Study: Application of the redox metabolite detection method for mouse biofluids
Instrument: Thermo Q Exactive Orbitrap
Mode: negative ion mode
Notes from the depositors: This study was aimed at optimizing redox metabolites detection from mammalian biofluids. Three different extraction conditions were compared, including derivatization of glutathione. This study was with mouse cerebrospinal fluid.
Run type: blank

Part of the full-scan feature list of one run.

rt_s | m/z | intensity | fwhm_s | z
872 | 180.067 | 1.6e4 | 11 | -
872 | 197.155 | 1.5e4 | 18 | -
872 | 170.082 | 1.3e4 | 14 | -
872 | 373.063 | 1.2e4 | 9 | -
872 | 75.045 | 1.2e4 | 14 | -
872 | 253.144 | 1.2e4 | 5 | -
873 | 169.098 | 2.1e4 | 24 | -
873 | 96.988 | 1.8e4 | 15 | -
873 | 197.958 | 1.8e4 | 21 | -
873 | 152.044 | 1.7e4 | 29 | -
873 | 176.942 | 1.6e4 | 26 | -
873 | 130.087 | 1.6e4 | 15 | -
873 | 235.905 | 1.5e4 | 5 | -
873 | 428.826 | 1.5e4 | 5 | -
873 | 153.031 | 1.5e4 | 18 | -
873 | 247.170 | 1.5e4 | 15 | -
873 | 139.015 | 1.3e4 | 6 | -
873 | 482.826 | 1.3e4 | 8 | -
873 | 355.878 | 1.3e4 | 10 | -
873 | 181.087 | 1.2e4 | 8 | -
873 | 239.140 | 1.2e4 | 4 | -
875 | 183.139 | 2.2e4 | 8 | -
875 | 123.056 | 2.0e4 | 117 | -
875 | 116.072 | 1.8e4 | 6 | -
875 | 126.020 | 1.8e4 | 15 | -
875 | 173.118 | 1.8e4 | 14 | -
875 | 201.077 | 1.6e4 | 11 | -
876 | 125.024 | 2.0e4 | 23 | -
876 | 225.150 | 1.5e4 | 9 | -
876 | 83.050 | 1.5e4 | 6 | -
876 | 380.863 | 1.4e4 | 3 | -
876 | 77.970 | 1.3e4 | 15 | -
878 | 127.004 | 1.9e4 | 18 | -
878 | 168.949 | 1.8e4 | 20 | -
878 | 464.991 | 1.8e4 | 11 | -
878 | 368.871 | 1.7e4 | 6 | -
878 | 224.028 | 1.6e4 | 10 | -
878 | 168.961 | 1.5e4 | 21 | -
878 | 225.186 | 1.3e4 | 5 | -
878 | 206.937 | 1.3e4 | 11 | -
878 | 191.020 | 1.3e4 | 8 | -
878 | 213.150 | 1.3e4 | 11 | -
878 | 161.036 | 1.2e4 | 6 | -
879 | 94.030 | 2.1e4 | 15 | -
879 | 108.046 | 1.9e4 | 17 | -
879 | 319.899 | 1.8e4 | 25 | -
879 | 181.959 | 1.4e4 | 9 | -
879 | 257.240 | 1.3e4 | 6 | -
879 | 460.845 | 1.1e4 | 9 | -
879 | 266.151 | 1.1e4 | 6 | -
881 | 172.917 | 2.4e4 | 130 | -
881 | 223.077 | 2.2e4 | 14 | -
881 | 191.129 | 2.1e4 | 65 | -
881 | 166.015 | 1.6e4 | 8 | -
881 | 297.917 | 1.5e4 | 4 | -
881 | 89.061 | 1.5e4 | 6 | -
881 | 165.092 | 1.5e4 | 9 | -
881 | 207.103 | 1.4e4 | 21 | -
881 | 240.059 | 1.3e4 | 8 | -
882 | 134.047 | 2.6e4 | 14 | -
882 | 164.939 | 2.0e4 | 9 | -
882 | 183.139 | 1.9e4 | 21 | -
882 | 109.030 | 1.5e4 | 11 | -
882 | 89.043 | 1.5e4 | 12 | -
882 | 322.862 | 1.5e4 | 6 | -
882 | 262.153 | 1.5e4 | 9 | -
882 | 212.002 | 1.4e4 | 11 | -
882 | 316.883 | 1.3e4 | 14 | -
882 | 192.103 | 1.2e4 | 8 | -
884 | 239.202 | 1.7e4 | 20 | -
884 | 253.145 | 1.5e4 | 4 | -
885 | 113.036 | 2.0e4 | 14 | -
885 | 255.901 | 1.9e4 | 8 | -
885 | 143.035 | 1.9e4 | 8 | -
885 | 83.014 | 1.8e4 | 23 | -
885 | 234.933 | 1.7e4 | 12 | -
885 | 428.826 | 1.5e4 | 9 | -
885 | 197.118 | 1.3e4 | 8 | -
885 | 213.113 | 1.2e4 | 11 | -
885 | 140.035 | 1.2e4 | 6 | -
887 | 102.064 | 1.6e4 | 20 | -
887 | 173.118 | 1.5e4 | 6 | -
887 | 90.028 | 1.2e4 | 11 | -
887 | 153.056 | 1.2e4 | 11 | -
888 | 134.047 | 2.3e4 | 9 | -
888 | 221.118 | 2.2e4 | 9 | -
888 | 168.949 | 1.6e4 | 9 | -
888 | 225.186 | 1.6e4 | 15 | -
888 | 426.860 | 1.5e4 | 8 | -
888 | 197.097 | 1.4e4 | 15 | -
888 | 197.155 | 1.3e4 | 6 | -
890 | 316.894 | 2.3e4 | 6 | -
890 | 130.051 | 1.9e4 | 24 | -
890 | 156.940 | 1.3e4 | 8 | -
890 | 163.040 | 1.2e4 | 6 | -
891 | 135.945 | 2.1e4 | 47 | -
891 | 297.244 | 1.3e4 | 6 | -
891 | 269.212 | 1.2e4 | 9 | -
893 | 410.825 | 1.2e4 | 8 | -
893 | 188.955 | 2.7e4 | 163 | -
893 | 233.191 | 2.3e4 | 6 | -
893 | 123.056 | 2.3e4 | 27 | -
893 | 207.139 | 2.1e4 | 21 | -
893 | 94.030 | 1.6e4 | 6 | -
893 | 118.009 | 1.6e4 | 11 | -
893 | 252.944 | 1.6e4 | 17 | -
894 | 235.905 | 2.2e4 | 6 | -
894 | 139.077 | 2.1e4 | 14 | -
894 | 127.004 | 2.0e4 | 44 | -
894 | 89.043 | 1.8e4 | 11 | -
894 | 179.056 | 1.7e4 | 38 | -
894 | 291.895 | 1.5e4 | 4 | -
894 | 89.061 | 1.5e4 | 18 | -
894 | 408.900 | 1.2e4 | 3 | -
894 | 257.240 | 1.2e4 | 6 | -
896 | 163.077 | 2.8e4 | 27 | -
896 | 212.075 | 1.8e4 | 21 | -
896 | 164.940 | 1.4e4 | 12 | -
896 | 431.030 | 1.2e4 | 5 | -
897 | 130.095 | 2.1e4 | 6 | -
897 | 167.108 | 1.7e4 | 11 | -
897 | 77.970 | 1.5e4 | 8 | -
897 | 248.927 | 1.5e4 | 12 | -
897 | 211.145 | 1.4e4 | 15 | -
897 | 247.912 | 1.4e4 | 3 | -
897 | 239.129 | 1.2e4 | 29 | -
899 | 141.056 | 2.3e4 | 15 | -
899 | 201.077 | 1.9e4 | 23 | -
899 | 168.949 | 1.9e4 | 8 | -
899 | 259.921 | 1.6e4 | 7 | -
899 | 130.087 | 1.4e4 | 8 | -
899 | 108.046 | 1.4e4 | 9 | -
899 | 113.097 | 1.3e4 | 8 | -
899 | 83.050 | 1.1e4 | 9 | -
900 | 213.143 | 2.5e4 | 42 | -
900 | 225.150 | 1.6e4 | 13 | -
900 | 153.056 | 1.5e4 | 12 | -
900 | 197.097 | 1.4e4 | 15 | -
900 | 197.155 | 1.3e4 | 6 | -
900 | 181.959 | 1.3e4 | 18 | -
902 | 187.061 | 2.6e4 | 48 | -
902 | 180.067 | 1.5e4 | 6 | -
902 | 185.046 | 1.3e4 | 6 | -
903 | 172.917 | 2.8e4 | 15 | -
903 | 173.118 | 1.8e4 | 18 | -
903 | 192.103 | 1.6e4 | 17 | -
903 | 118.942 | 1.4e4 | 17 | -
903 | 221.155 | 1.3e4 | 18 | -
903 | 247.930 | 1.2e4 | 6 | -
905 | 134.047 | 2.5e4 | 23 | -
905 | 130.095 | 2.0e4 | 8 | -
905 | 126.020 | 1.7e4 | 35 | -
905 | 134.961 | 1.7e4 | 14 | -
905 | 113.036 | 1.5e4 | 8 | -
905 | 251.165 | 1.3e4 | 11 | -
905 | 72.970 | 1.3e4 | 14 | -
905 | 85.004 | 1.2e4 | 6 | -
905 | 105.936 | 1.1e4 | 6 | -
906 | 96.985 | 2.4e4 | 27 | -
906 | 212.002 | 1.9e4 | 9 | -
906 | 197.155 | 1.5e4 | 14 | -
906 | 200.958 | 1.3e4 | 11 | -
906 | 94.038 | 1.2e4 | 14 | -
908 | 134.986 | 2.3e4 | 26 | -
908 | 282.911 | 2.0e4 | 5 | -
908 | 86.025 | 1.9e4 | 56 | -
908 | 408.900 | 1.7e4 | 6 | -
908 | 126.092 | 1.6e4 | 48 | -
908 | 155.947 | 1.3e4 | 9 | -
908 | 229.145 | 1.2e4 | 5 | -
908 | 269.212 | 1.2e4 | 23 | -
910 | 169.098 | 1.8e4 | 38 | -
910 | 121.066 | 1.6e4 | 21 | -
910 | 247.931 | 1.3e4 | 6 | -
910 | 431.031 | 1.2e4 | 9 | -
911 | 163.113 | 2.4e4 | 41 | -
911 | 225.186 | 1.6e4 | 11 | -
911 | 169.135 | 1.1e4 | 15 | -
912 | 352.895 | 1.7e4 | 26 | -
913 | 190.919 | 2.5e4 | 24 | -
913 | 112.999 | 2.4e4 | 113 | -
913 | 416.842 | 2.2e4 | 5 | -
913 | 255.901 | 1.8e4 | 12 | -
913 | 213.150 | 1.6e4 | 33 | -
913 | 179.071 | 1.2e4 | 9 | -
913 | 253.144 | 1.2e4 | 27 | -
914 | 152.043 | 1.7e4 | 18 | -
914 | 315.058 | 1.7e4 | 23 | -
914 | 340.204 | 1.3e4 | 21 | -
914 | 225.150 | 1.2e4 | 5 | -
914 | 238.949 | 1.2e4 | 6 | -
915 | 322.863 | 1.2e4 | 12 | -
916 | 179.989 | 2.0e4 | 35 | -
916 | 206.163 | 2.0e4 | 35 | -
916 | 282.911 | 1.7e4 | 4 | -
916 | 250.152 | 1.4e4 | 8 | -
917 | 150.101 | 1.2e4 | 8 | -
919 | 125.024 | 2.3e4 | 12 | -
919 | 268.924 | 2.0e4 | 32 | -
919 | 102.064 | 1.9e4 | 14 | -
919 | 252.944 | 1.5e4 | 18 | -
919 | 373.064 | 1.5e4 | 8 | -
919 | 75.045 | 1.4e4 | 8 | -
919 | 108.022 | 1.4e4 | 41 | -
919 | 139.015 | 1.3e4 | 8 | -
919 | 156.940 | 1.3e4 | 18 | -
919 | 211.145 | 1.2e4 | 8 | -
919 | 167.108 | 1.2e4 | 9 | -
919 | 182.931 | 1.2e4 | 6 | -
920 | 150.938 | 1.7e4 | 12 | -
920 | 200.958 | 1.6e4 | 8 | -
920 | 410.825 | 1.6e4 | 6 | -
920 | 192.103 | 1.6e4 | 14 | -
920 | 89.061 | 1.6e4 | 23 | -
920 | 172.106 | 1.5e4 | 6 | -
920 | 294.135 | 1.4e4 | 11 | -
920 | 254.926 | 1.1e4 | 17 | -
922 | 165.997 | 2.5e4 | 15 | -
922 | 96.985 | 2.1e4 | 9 | -
922 | 108.045 | 2.1e4 | 15 | -
922 | 235.905 | 2.0e4 | 6 | -
922 | 247.171 | 1.5e4 | 5 | -
922 | 278.882 | 1.4e4 | 8 | -
922 | 180.067 | 1.3e4 | 8 | -
922 | 241.056 | 1.2e4 | 12 | -
923 | 234.945 | 2.5e4 | 8 | -
923 | 166.044 | 2.4e4 | 26 | -
923 | 143.035 | 1.9e4 | 35 | -
923 | 134.961 | 1.7e4 | 24 | -
923 | 130.051 | 1.6e4 | 14 | -
923 | 221.118 | 1.5e4 | 18 | -
923 | 167.071 | 1.3e4 | 12 | -
923 | 296.875 | 1.2e4 | 6 | -
923 | 313.079 | 1.2e4 | 6 | -
923 | 144.067 | 1.2e4 | 8 | -
923 | 84.991 | 1.2e4 | 6 | -
925 | 239.202 | 1.6e4 | 15 | -
925 | 206.938 | 1.4e4 | 8 | -
925 | 299.888 | 1.3e4 | 8 | -
925 | 186.115 | 1.3e4 | 8 | -
925 | 113.097 | 1.3e4 | 8 | -
925 | 309.174 | 1.3e4 | 3 | -
925 | 408.899 | 1.3e4 | 5 | -
925 | 225.150 | 1.2e4 | 5 | -
925 | 109.030 | 1.2e4 | 11 | -
926 | 125.097 | 2.2e4 | 69 | -
926 | 197.958 | 2.1e4 | 38 | -
926 | 459.326 | 1.8e4 | 3 | -
926 | 197.155 | 1.5e4 | 8 | -
926 | 151.051 | 1.3e4 | 14 | -
928 | 134.047 | 2.6e4 | 17 | -
928 | 431.031 | 1.6e4 | 5 | -
928 | 170.082 | 1.3e4 | 14 | -
929 | 130.096 | 1.4e4 | 8 | -
929 | 126.020 | 1.3e4 | 14 | -
931 | 182.956 | 1.5e4 | 32 | -
931 | 163.004 | 1.3e4 | 6 | -
931 | 127.051 | 1.3e4 | 9 | -
931 | 224.948 | 1.2e4 | 9 | -
932 | 141.056 | 2.2e4 | 30 | -
932 | 372.067 | 2.1e4 | 7 | -
932 | 315.886 | 2.0e4 | 18 | -
932 | 213.150 | 1.8e4 | 6 | -
932 | 152.044 | 1.6e4 | 14 | -
933 | 270.893 | 1.2e4 | 14 | -
934 | 159.103 | 2.4e4 | 107 | -
934 | 118.009 | 1.9e4 | 21 | -
934 | 179.989 | 1.5e4 | 15 | -
934 | 159.030 | 1.4e4 | 14 | -
934 | 127.015 | 1.3e4 | 9 | -
935 | 168.013 | 2.6e4 | 75 | -
935 | 197.155 | 2.0e4 | 18 | -
935 | 212.075 | 1.4e4 | 8 | -
935 | 120.046 | 1.4e4 | 8 | -
935 | 182.931 | 1.2e4 | 8 | -
937 | 181.959 | 1.5e4 | 14 | -
937 | 183.066 | 1.4e4 | 17 | -
937 | 94.030 | 1.4e4 | 8 | -
937 | 416.854 | 1.3e4 | 5 | -
938 | 227.129 | 1.5e4 | 11 | -
938 | 266.901 | 1.2e4 | 9 | -
938 | 207.103 | 1.2e4 | 8 | -
940 | 96.009 | 2.7e4 | 161 | -
940 | 150.938 | 2.0e4 | 36 | -
940 | 97.030 | 1.9e4 | 20 | -
940 | 94.038 | 1.7e4 | 8 | -
940 | 191.129 | 1.7e4 | 27 | -
940 | 130.051 | 1.5e4 | 11 | -
940 | 408.900 | 1.4e4 | 8 | -
940 | 99.020 | 1.1e4 | 6 | -
941 | 188.954 | 2.8e4 | 74 | -
941 | 294.135 | 2.1e4 | 5 | -
941 | 312.172 | 1.9e4 | 5 | -
941 | 169.098 | 1.9e4 | 23 | -
941 | 108.046 | 1.7e4 | 11 | -
941 | 116.072 | 1.4e4 | 11 | -
941 | 130.096 | 1.3e4 | 6 | -
941 | 197.082 | 1.2e4 | 12 | -
941 | 137.061 | 1.2e4 | 11 | -
943 | 200.958 | 1.7e4 | 9 | -
943 | 225.150 | 1.3e4 | 5 | -
943 | 410.825 | 1.2e4 | 9 | -
944 | 125.024 | 1.8e4 | 15 | -
944 | 240.059 | 1.7e4 | 9 | -
944 | 315.058 | 1.6e4 | 8 | -
944 | 262.153 | 1.4e4 | 17 | -
944 | 169.135 | 1.4e4 | 12 | -
944 | 440.860 | 1.2e4 | 6 | -
946 | 143.035 | 2.0e4 | 23 | -
946 | 116.929 | 1.7e4 | 20 | -
946 | 416.854 | 1.4e4 | 8 | -
946 | 96.988 | 1.3e4 | 8 | -
946 | 172.106 | 1.3e4 | 8 | -
947 | 213.143 | 2.2e4 | 54 | -
947 | 127.004 | 2.0e4 | 51 | -
947 | 134.047 | 1.9e4 | 8 | -
947 | 236.174 | 1.8e4 | 31 | -
947 | 201.113 | 1.5e4 | 14 | -
947 | 211.145 | 1.4e4 | 11 | -
947 | 84.991 | 1.3e4 | 11 | -
947 | 460.845 | 1.1e4 | 21 | -
949 | 116.035 | 2.6e4 | 127 | -
949 | 199.134 | 2.4e4 | 84 | -
949 | 90.028 | 1.5e4 | 20 | -
949 | 212.002 | 1.5e4 | 11 | -
949 | 72.970 | 1.4e4 | 8 | -
949 | 221.082 | 1.3e4 | 5 | -
950 | 268.925 | 2.1e4 | 9 | -
950 | 157.051 | 2.6e4 | 17 | -
950 | 125.097 | 2.2e4 | 44 | -
950 | 224.028 | 2.2e4 | 12 | -
950 | 242.221 | 1.7e4 | 9 | -
950 | 94.038 | 1.5e4 | 6 | -
950 | 248.927 | 1.5e4 | 15 | -
950 | 197.119 | 1.5e4 | 9 | -
950 | 140.035 | 1.4e4 | 8 | -
950 | 373.063 | 1.4e4 | 5 | -
950 | 97.030 | 1.4e4 | 12 | -
950 | 239.129 | 1.2e4 | 6 | -
950 | 297.244 | 1.2e4 | 9 | -
950 | 520.809 | 1.2e4 | 9 | -
950 | 428.826 | 1.1e4 | 9 | -
952 | 96.960 | 2.0e4 | 20 | -
952 | 179.056 | 2.0e4 | 38 | -
952 | 235.905 | 1.8e4 | 5 | -
952 | 241.056 | 1.8e4 | 8 | -
952 | 207.139 | 1.7e4 | 18 | -
952 | 294.135 | 1.7e4 | 6 | -
952 | 313.078 | 1.6e4 | 6 | -
952 | 94.030 | 1.6e4 | 15 | -
952 | 168.949 | 1.6e4 | 11 | -
952 | 221.118 | 1.5e4 | 20 | -
952 | 278.881 | 1.5e4 | 15 | -
952 | 164.940 | 1.5e4 | 9 | -
952 | 368.871 | 1.5e4 | 9 | -
952 | 355.878 | 1.4e4 | 13 | -
952 | 153.031 | 1.4e4 | 6 | -
952 | 297.917 | 1.3e4 | 23 | -
952 | 191.020 | 1.3e4 | 6 | -
953 | 190.919 | 2.4e4 | 62 | -
953 | 123.009 | 1.9e4 | 15 | -
953 | 163.040 | 1.5e4 | 8 | -
953 | 118.942 | 1.2e4 | 18 | -
953 | 96.988 | 1.2e4 | 12 | -
955 | 105.056 | 2.6e4 | 100 | -
955 | 166.015 | 1.6e4 | 12 | -
955 | 356.876 | 1.4e4 | 8 | -
955 | 167.071 | 1.4e4 | 12 | -
955 | 152.984 | 1.3e4 | 6 | -
955 | 251.165 | 1.2e4 | 8 | -
955 | 180.067 | 1.2e4 | 6 | -
955 | 183.139 | 1.2e4 | 12 | -
955 | 348.862 | 1.2e4 | 18 | -
956 | 141.056 | 2.5e4 | 11 | -
956 | 134.961 | 1.8e4 | 26 | -
956 | 121.066 | 1.7e4 | 21 | -
956 | 197.958 | 1.7e4 | 26 | -
956 | 212.075 | 1.6e4 | 11 | -
956 | 224.028 | 1.5e4 | 24 | -
958 | 173.118 | 1.8e4 | 15 | -
958 | 213.150 | 1.7e4 | 8 | -
958 | 211.146 | 1.5e4 | 8 | -
958 | 197.082 | 1.4e4 | 12 | -
958 | 213.077 | 1.3e4 | 17 | -
959 | 134.048 | 2.8e4 | 21 | -
959 | 157.051 | 2.7e4 | 20 | -
959 | 434.843 | 2.0e4 | 12 | -
959 | 254.221 | 1.9e4 | 8 | -
959 | 191.108 | 1.3e4 | 27 | -
959 | 247.912 | 1.1e4 | 3 | -
961 | 135.945 | 2.4e4 | 42 | -
961 | 130.095 | 1.9e4 | 12 | -
961 | 255.901 | 1.6e4 | 5 | -
961 | 234.932 | 1.6e4 | 5 | -
961 | 225.186 | 1.5e4 | 5 | -
961 | 225.025 | 1.5e4 | 9 | -
961 | 179.989 | 1.5e4 | 14 | -
961 | 181.087 | 1.4e4 | 6 | -
962 | 388.854 | 2.4e4 | 3 | -
962 | 200.958 | 2.2e4 | 30 | -
